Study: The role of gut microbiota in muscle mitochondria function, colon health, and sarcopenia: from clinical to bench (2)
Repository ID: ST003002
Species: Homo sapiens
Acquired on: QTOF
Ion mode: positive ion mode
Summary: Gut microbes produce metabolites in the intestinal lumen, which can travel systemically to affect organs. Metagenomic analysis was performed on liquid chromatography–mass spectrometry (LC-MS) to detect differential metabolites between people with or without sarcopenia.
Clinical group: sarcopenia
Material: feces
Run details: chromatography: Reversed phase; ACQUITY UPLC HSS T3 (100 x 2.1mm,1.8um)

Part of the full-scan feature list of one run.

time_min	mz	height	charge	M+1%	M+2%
4.34	83.086	4.9e2	-	-	-
4.35	287.114	9.0e2	-	-	-
4.35	346.067	8.1e2	-	-	-
4.35	343.103	4.5e2	-	-	-
4.35	145.018	3.3e2	-	-	-
4.36	226.108	7.5e2	-	-	-
4.36	201.086	5.2e2	-	-	-
4.36	101.096	5.2e2	-	-	-
4.36	55.054	5.1e2	-	-	-
4.37	716.433	1.7e3	2	64	-
4.37	718.912	1.3e3	2	67	-
4.37	309.095	3.7e2	-	-	-
4.37	762.937	4.4e2	-	-	-
4.37	124.075	3.9e2	-	-	-
4.38	375.130	1.2e3	-	-	-
4.38	673.342	9.6e2	-	-	-
4.38	403.183	6.9e2	-	-	-
4.38	136.076	5.9e2	-	-	-
4.38	344.030	3.8e2	-	-	-
4.39	341.056	7.2e2	-	-	-
4.39	198.066	4.5e2	-	-	-
4.40	383.107	5.4e2	-	-	-
4.40	262.061	4.8e2	-	-	-
4.40	141.021	4.1e2	-	-	-
4.41	302.986	7.1e2	-	-	-
4.41	367.208	4.1e2	-	-	-
4.42	506.255	5.8e2	-	-	-
4.42	408.275	3.3e2	-	-	-
4.42	333.170	1.7e3	-	-	-
4.42	523.228	1.5e3	-	-	-
4.42	738.447	1.3e3	2	55	-
4.42	740.925	7.6e2	2	85	-
4.42	315.159	6.3e2	-	-	-
4.42	386.061	4.5e2	-	-	-
4.42	470.263	4.4e2	-	-	-
4.43	365.194	5.0e2	-	-	-
4.43	609.325	4.7e2	-	-	-
4.43	484.298	2.9e2	-	-	-
4.44	607.311	1.5e3	-	-	-
4.44	339.187	6.5e2	-	-	-
